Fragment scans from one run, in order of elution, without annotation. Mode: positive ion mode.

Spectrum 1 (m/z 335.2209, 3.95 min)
105.0706  5.8
125.1307  17.4
277.1733  23.5
294.1591  9.3
294.2490  20.1
317.1788  18.5
317.2036  30.1
319.1871  18.9
333.1216  26.6
333.2022  17.8
335.2178  100.0

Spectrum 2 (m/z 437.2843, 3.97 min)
141.0910  31.7
149.0848  21.8
177.0575  19.6
193.0832  23.6
207.1035  19.6
209.1220  23.2
251.1706  19.6
279.1243  20.3
291.1479  23.6
333.1738  28.4
407.2061  19.6
419.2794  25.8
435.2314  100.0
435.2769  98.2

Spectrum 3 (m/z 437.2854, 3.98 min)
202.9637  4.5
209.0803  4.8
220.0993  4.2
225.0696  4.7
235.1268  4.4
249.1447  6.1
278.1671  4.8
279.1586  4.1
361.2733  6.1
393.2180  5.2
419.2811  4.7
435.2387  11.0
435.2815  18.1
437.2878  100.0

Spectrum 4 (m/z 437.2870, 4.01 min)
167.0625  18.5
193.1619  17.1
226.0687  16.0
265.1467  17.1
288.0539  14.7
373.1448  19.0
377.0473  13.3
378.2038  12.5
382.1460  13.0
413.0756  20.9
419.2959  16.8
435.2036  25.8
435.2630  100.0
437.2843  93.8

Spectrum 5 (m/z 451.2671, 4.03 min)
153.0633  29.8
179.0372  46.3
187.1074  36.2
240.1272  36.2
253.0980  28.2
293.1363  28.7
334.1843  38.3
335.1854  91.0
377.2035  32.4
393.2179  37.2
397.2242  30.3
432.2354  28.2
433.2461  28.2
449.2403  100.0

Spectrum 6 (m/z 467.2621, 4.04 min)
140.0655  19.9
239.1262  10.9
251.1196  43.6
252.1289  14.7
253.1279  11.3
263.0680  11.5
291.1523  11.1
310.1881  11.1
340.9832  10.9
382.1977  12.0
428.1818  10.5
447.1983  13.4
464.2289  10.9
467.2581  100.0

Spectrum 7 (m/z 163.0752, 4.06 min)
105.0332  23.9
163.0758  100.0

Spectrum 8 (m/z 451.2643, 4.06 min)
166.0996  9.5
180.1084  9.3
204.1501  10.7
209.1243  12.9
220.0731  9.6
249.1491  15.3
333.1656  19.7
335.1820  41.3
349.1966  11.7
392.1272  9.6
393.2272  23.7
394.2242  12.8
449.2393  21.9
451.2622  100.0

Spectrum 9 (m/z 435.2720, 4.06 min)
123.0811  11.2
184.1092  11.1
227.1309  12.1
242.0985  11.7
245.1395  9.2
285.1644  8.6
307.1494  9.2
321.1609  10.0
347.1855  14.2
375.1311  12.8
375.2105  8.8
433.2304  21.9
433.2658  9.3
435.2710  100.0

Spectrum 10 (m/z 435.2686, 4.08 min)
149.0581  6.8
153.0889  6.7
192.0714  6.5
200.0898  8.9
208.1065  6.2
209.0907  8.9
209.1200  5.6
279.1825  5.3
351.1629  5.4
353.1444  5.4
398.1922  5.6
401.1245  6.3
433.2550  12.3
435.2705  100.0

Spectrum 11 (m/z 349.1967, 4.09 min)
177.0972  43.9
183.1033  100.0
194.1220  30.2
196.0240  42.5
221.1522  29.5
242.1557  41.7
267.1529  25.2
285.1856  27.3
303.1820  25.2
307.2602  28.8
314.1772  28.8
327.1692  50.4
347.2154  47.5
347.2702  35.2

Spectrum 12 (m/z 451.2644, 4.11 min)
175.0366  11.2
225.1143  13.3
251.1267  27.5
293.1463  18.9
297.1246  11.2
309.1633  33.7
324.1906  16.5
335.1688  15.7
373.1799  12.9
377.1907  13.6
449.2112  18.8
449.2464  30.9
449.3019  17.4
451.2651  100.0

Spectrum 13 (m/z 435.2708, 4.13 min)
157.0796  5.6
175.0985  6.5
227.1261  7.2
237.1064  6.3
261.1060  11.7
321.1567  8.0
377.2288  5.3
378.2276  5.2
397.0776  5.5
417.2561  6.0
419.2782  5.3
433.2216  10.3
433.2605  27.2
435.2691  100.0

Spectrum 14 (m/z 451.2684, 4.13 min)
207.0565  10.7
233.1330  17.3
235.0953  11.1
251.0979  14.0
261.1015  12.9
263.1239  12.9
269.1726  11.5
291.1586  12.7
307.2002  13.2
309.1671  28.4
335.1949  11.3
349.1960  15.9
449.2550  35.9
451.2624  100.0

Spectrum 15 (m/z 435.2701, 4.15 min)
166.0913  9.9
179.0729  11.0
203.0774  11.9
205.1577  9.5
209.0793  7.6
211.0955  8.3
299.1936  7.6
331.1894  7.3
335.1833  10.2
401.1609  8.1
417.2188  7.9
417.2585  12.9
433.2307  8.3
435.2666  100.0

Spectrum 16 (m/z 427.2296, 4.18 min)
109.0601  4.8
111.0812  6.0
157.1048  5.3
165.1310  3.9
191.0088  4.1
239.0476  4.0
243.1768  3.5
283.1556  5.7
285.0786  15.1
335.2343  5.1
385.1748  3.8
387.2139  6.7
425.2158  14.4
427.2312  100.0

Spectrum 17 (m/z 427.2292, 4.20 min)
125.0976  7.2
131.0493  8.9
167.0993  12.7
190.0498  10.6
193.1549  10.6
210.0974  8.5
237.1520  7.6
245.0486  7.5
307.1965  10.4
345.1404  8.8
395.2690  12.2
403.1376  7.2
425.2093  14.7
427.2350  100.0

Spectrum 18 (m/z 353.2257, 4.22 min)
173.0593  37.2
173.0919  28.4
177.0858  31.7
219.0309  35.0
283.1595  50.8
289.1714  25.7
303.1893  28.4
305.1394  36.1
306.1754  27.3
323.1393  15.8
333.2090  18.0
336.1564  21.9
339.0669  26.2
351.2157  100.0

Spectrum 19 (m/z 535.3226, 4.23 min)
147.9772  20.0
178.1264  23.1
179.0723  21.7
273.1748  24.1
305.1971  20.3
319.1807  22.8
359.1425  21.4
374.2368  25.2
392.1768  20.0
419.2397  45.5
518.3133  29.7
532.2983  22.8
533.2925  43.5
535.3220  100.0

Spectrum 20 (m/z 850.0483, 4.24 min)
133.0678  8.8
225.1006  11.2
265.1466  8.9
299.9243  9.9
333.1096  10.0
349.9696  9.7
359.9531  9.7
399.1488  9.9
543.9685  17.7
655.9637  13.3
675.9802  18.8
808.0035  100.0
809.0084  14.0
850.0493  62.0

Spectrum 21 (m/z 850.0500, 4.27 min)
207.0646  11.8
225.1297  7.5
313.1555  10.5
337.9510  7.2
381.9443  6.4
399.1385  8.6
451.9369  7.6
492.9474  6.7
655.9682  16.2
675.9976  17.3
681.3033  6.7
808.0065  100.0
808.9986  16.6
850.0509  52.7

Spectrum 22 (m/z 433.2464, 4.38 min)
125.0869  100.0
229.1055  60.2
289.1737  45.2
298.1775  73.1
301.1831  54.9
319.1969  50.6
322.2019  61.3
349.1808  75.3
366.2276  48.4
370.1388  45.2
401.1105  60.2
410.2535  44.1
415.2346  89.2
431.2559  62.4

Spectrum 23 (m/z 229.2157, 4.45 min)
89.0567  24.9
101.0593  17.0
125.1276  5.2
141.1246  26.6
154.1301  27.5
187.9508  21.0
188.9780  21.0
195.1412  19.2
204.9655  21.4
210.1545  15.7
211.1402  52.4
213.1521  36.3
223.1004  34.5
229.2188  100.0

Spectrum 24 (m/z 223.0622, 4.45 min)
137.1279  86.6
223.0607  100.0

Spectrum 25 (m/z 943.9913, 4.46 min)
167.0874  19.9
177.0597  16.8
193.0480  20.2
252.0767  15.1
303.1247  19.7
331.1137  24.2
339.1302  16.2
367.2087  18.2
397.8759  15.1
409.0910  15.4
435.2531  17.4
551.2883  16.0
564.3346  15.4
943.9949  100.0

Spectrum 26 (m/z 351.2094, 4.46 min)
167.0663  74.0
200.1214  53.0
215.0352  51.0
235.1275  73.0
251.1956  44.0
263.0802  65.0
272.1635  51.0
285.1812  60.0
291.1594  77.0
309.1637  41.0
313.2362  56.0
327.1610  41.0
349.1180  63.0
349.1900  100.0

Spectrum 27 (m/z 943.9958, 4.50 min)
208.0603  10.9
233.0702  17.1
249.0901  10.2
258.0780  10.6
265.1422  9.6
291.1206  12.5
333.0218  14.2
387.1412  9.6
415.0245  12.1
455.2778  9.6
459.1662  8.8
495.2881  11.5
651.2383  18.4
943.9982  100.0

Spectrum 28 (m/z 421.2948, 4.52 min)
149.0930  45.3
165.0380  39.3
179.1096  53.0
191.0976  40.2
197.1182  47.9
199.0284  46.2
205.0795  57.3
237.0789  58.1
361.2523  70.1
403.2504  53.8
403.2803  81.2
419.2001  64.1
419.2327  100.0
419.2823  83.8

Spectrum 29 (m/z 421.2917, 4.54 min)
97.0647  5.1
149.1304  4.6
162.1293  4.5
179.1023  5.6
289.1414  5.4
329.1939  4.0
331.1165  4.3
363.2166  6.3
384.2446  3.9
402.2331  4.0
403.2783  6.4
419.2502  8.4
419.2704  9.2
421.2904  100.0

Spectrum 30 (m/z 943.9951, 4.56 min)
210.0926  22.0
222.0520  27.8
249.1411  26.9
311.1185  27.3
315.0418  25.6
321.1206  29.6
385.2067  22.0
401.1543  35.9
457.1763  28.7
537.3513  30.5
580.3102  26.9
731.2450  29.2
734.1169  30.9
944.0003  100.0

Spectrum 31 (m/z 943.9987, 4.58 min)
175.0746  18.5
207.0560  18.5
323.0952  15.0
342.1364  22.0
396.0994  20.8
409.0582  16.6
434.0598  15.0
447.2684  16.6
574.0337  15.0
757.2056  15.3
864.5739  42.2
925.4417  17.9
935.3436  18.5
943.9870  100.0

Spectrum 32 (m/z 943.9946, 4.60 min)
177.0896  10.7
203.1077  12.2
337.1885  12.4
339.0875  15.2
356.1307  14.1
422.2409  10.1
443.2437  10.3
499.1862  14.9
505.0319  10.3
529.3525  17.1
535.1099  10.9
537.9615  10.5
934.4598  10.1
944.0013  100.0

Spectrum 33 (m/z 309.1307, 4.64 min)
95.0842  39.2
153.1252  41.6
156.0585  44.8
197.0980  55.2
206.0873  59.2
221.0467  60.8
225.1135  42.4
247.1648  31.2
250.1126  53.6
251.2332  100.0
257.1166  44.0
289.2182  33.6
292.1696  40.8
307.0358  41.6

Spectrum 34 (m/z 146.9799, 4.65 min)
105.9523  13.5
123.9631  100.0

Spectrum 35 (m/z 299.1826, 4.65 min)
123.1229  10.4
141.1603  13.0
167.1036  10.6
181.1118  9.5
239.2396  17.8
253.2091  10.8
257.2485  26.8
258.2472  10.4
263.1930  12.2
271.2370  9.0
273.0568  9.9
275.0359  9.7
297.1288  8.1
299.1841  100.0

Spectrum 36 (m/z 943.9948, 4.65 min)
169.0777  7.6
177.0544  8.3
179.1106  9.5
205.0826  7.4
229.1453  9.5
292.1175  7.9
301.1975  7.1
304.0856  7.4
337.0983  9.0
461.2559  6.6
463.1204  9.1
600.8687  8.3
822.3450  13.5
943.9948  100.0

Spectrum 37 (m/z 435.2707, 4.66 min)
161.0932  6.7
177.1734  11.7
185.1175  7.0
327.1492  7.6
336.1844  9.6
355.1432  8.9
359.2123  10.4
361.1960  6.7
365.1810  8.3
391.2058  9.7
419.2686  11.2
432.2329  7.9
433.2538  32.3
435.2678  100.0

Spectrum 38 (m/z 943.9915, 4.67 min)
173.0923  8.9
181.0057  14.2
203.1273  10.0
409.0134  9.8
410.2353  10.4
426.1378  10.5
563.2146  10.0
563.3139  11.1
580.3348  8.4
584.3058  11.8
787.4609  10.0
825.2286  8.9
917.5322  8.4
943.9910  100.0

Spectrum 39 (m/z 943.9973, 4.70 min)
209.0833  18.2
209.1204  10.4
277.2015  12.1
291.1588  9.1
301.1787  10.2
317.0618  8.3
354.0127  9.3
403.1736  16.1
515.3093  9.7
521.3531  15.3
574.2058  8.7
593.0999  10.6
615.2741  12.1
943.9857  100.0

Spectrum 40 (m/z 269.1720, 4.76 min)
97.0974  18.5
111.0821  18.8
115.0761  21.1
159.1146  21.8
211.0230  17.8
213.1840  19.1
219.2076  19.1
223.1282  46.5
224.1307  18.5
229.2149  26.4
237.2230  18.2
251.2015  14.9
252.2368  19.1
269.1699  100.0

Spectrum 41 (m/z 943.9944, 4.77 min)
201.0835  12.7
271.0874  12.7
284.0521  16.1
317.1311  19.2
319.0946  12.0
323.2156  10.3
373.1657  13.7
447.2752  16.3
477.1749  13.9
508.2690  12.7
549.3097  16.1
579.2870  18.9
912.2703  13.0
944.0043  100.0

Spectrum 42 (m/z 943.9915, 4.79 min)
180.0915  7.9
181.0556  9.0
219.1002  8.3
221.0485  9.0
227.1015  9.0
293.0775  8.2
293.1625  8.2
306.0530  9.8
489.3310  10.4
599.2966  8.0
724.3358  10.8
740.9164  9.0
871.1224  8.0
943.9999  100.0

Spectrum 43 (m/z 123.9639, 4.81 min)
122.9658  12.5
123.0885  18.4
123.9666  18.7
124.0410  13.9
124.0880  100.0

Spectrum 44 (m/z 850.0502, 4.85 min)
234.9673  8.7
236.9605  7.1
299.9249  6.5
381.1868  6.2
453.9432  6.8
523.9509  6.5
537.3241  10.9
543.9512  7.9
552.3281  7.8
675.9771  18.3
807.9985  100.0
808.9957  24.2
847.4863  6.8
850.0441  51.1

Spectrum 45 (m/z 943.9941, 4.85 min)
281.1559  15.1
297.1708  16.0
317.1808  15.1
341.1424  19.3
341.2009  15.5
389.2366  9.7
411.1362  10.8
475.2534  9.9
510.9803  11.2
529.3167  10.8
714.5504  16.9
734.8906  11.9
940.3643  9.4
943.9960  100.0

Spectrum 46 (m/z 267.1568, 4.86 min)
93.0674  56.9
119.0888  66.4
137.0956  45.7
171.1336  30.2
195.1705  36.2
213.1593  36.2
223.2035  100.0
233.1167  25.8
249.1468  9.5
249.1835  38.8
263.0504  56.0

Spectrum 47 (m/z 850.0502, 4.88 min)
199.0715  4.6
216.9566  4.6
265.1733  4.6
281.0523  5.6
369.1623  4.1
392.2094  4.6
449.2423  4.8
475.9473  4.1
523.0801  4.2
583.9688  5.4
675.9934  4.1
807.9989  100.0
808.9904  10.7
850.0414  34.7

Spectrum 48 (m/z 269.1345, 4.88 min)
141.0515  16.6
159.1373  15.6
183.1036  24.0
193.1663  20.4
193.1965  17.2
211.2015  14.7
219.2074  20.1
229.2191  54.0
248.2323  22.4
251.1655  12.1
251.2092  14.4
252.2798  5.7
267.1478  17.2
269.1359  100.0

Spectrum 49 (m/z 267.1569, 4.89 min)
93.0692  19.6
150.1345  24.0
152.0706  25.2
173.0126  19.9
191.1772  18.4
221.1846  4.7
253.0181  14.6
265.1006  12.5
267.1560  100.0

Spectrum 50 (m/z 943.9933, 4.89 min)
199.1105  11.0
316.1932  14.2
319.1187  10.0
319.1754  11.2
336.1548  9.8
344.1927  8.5
454.2661  8.9
498.1752  14.2
525.2312  9.8
534.2780  15.9
568.3192  9.8
703.3163  9.6
906.2952  8.7
943.9943  100.0

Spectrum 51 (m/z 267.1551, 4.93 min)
129.0910  20.6
139.1109  12.2
185.1556  15.1
207.2113  14.0
209.1175  11.0
211.0962  16.9
221.1514  12.5
227.1982  11.3
245.0318  12.8
249.1490  18.3
249.1792  14.2
251.2020  20.1
251.2350  11.3
267.1527  100.0

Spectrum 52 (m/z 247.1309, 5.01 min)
119.0816  12.5
124.0839  18.4
127.0760  15.3
169.0824  14.7
201.0509  22.1
206.0489  30.0
224.9453  15.0
231.1109  13.3
247.1306  100.0

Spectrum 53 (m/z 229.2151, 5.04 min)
110.0643  100.0
181.9534  67.7
192.1751  58.1
224.8973  59.7

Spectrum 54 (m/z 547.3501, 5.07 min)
107.0850  30.8
172.0977  24.9
183.1018  25.2
218.1447  29.5
228.1387  26.2
233.1100  30.2
340.2442  29.5
359.2378  26.2
363.2139  23.3
369.2240  25.6
387.2389  100.0
529.3455  41.3
545.3177  50.8
547.3560  73.1

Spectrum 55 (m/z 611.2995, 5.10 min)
223.0716  44.7
237.0967  35.8
239.1331  31.6
245.0632  34.2
269.1361  33.2
331.2325  31.6
337.1067  50.5
353.1370  34.7
383.1620  30.0
412.0941  34.7
429.3395  32.1
495.2657  31.6
609.3776  59.0
611.2928  100.0

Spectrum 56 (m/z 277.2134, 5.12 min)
165.1274  23.8
203.0701  24.8
219.0645  18.4
219.1732  31.5
221.9424  5.3
237.1463  27.7
241.8856  27.2
277.2113  100.0

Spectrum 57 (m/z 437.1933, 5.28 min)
136.0466  16.8
167.0521  24.4
171.9760  13.4
185.0790  22.0
229.0516  15.5
248.9593  14.8
311.2167  19.6
352.1812  14.4
397.1512  13.7
407.3112  14.4
434.2951  17.2
435.2298  12.4
435.2732  37.1
437.1990  100.0

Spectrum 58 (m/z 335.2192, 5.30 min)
95.0791  3.8
166.9799  1.7
281.2280  2.0
283.1741  2.6
311.1969  1.5
317.1273  1.2
319.1960  1.4
319.2310  1.5
323.1597  1.7
329.2001  1.4
331.2178  2.2
333.2038  1.9
333.2328  2.2
335.2179  100.0

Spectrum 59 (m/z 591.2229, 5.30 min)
137.0608  54.0
175.0715  17.2
190.0265  17.4
199.0925  16.5
203.1061  39.4
205.0451  17.8
221.1163  18.2
247.0598  100.0
248.0659  20.6
282.1286  15.5
327.1556  52.1
589.3171  16.5
589.4178  30.3
591.2178  15.5

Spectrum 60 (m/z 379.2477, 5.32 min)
137.1011  13.7
181.0430  9.7
183.1393  14.8
187.1030  18.8
241.1368  9.5
311.1936  16.3
316.1628  10.4
319.1633  11.7
354.8294  9.9
355.1878  11.3
362.2796  14.1
377.1784  11.5
377.2233  17.7
379.2490  100.0

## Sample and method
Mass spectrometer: maXis
Run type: blank
Project: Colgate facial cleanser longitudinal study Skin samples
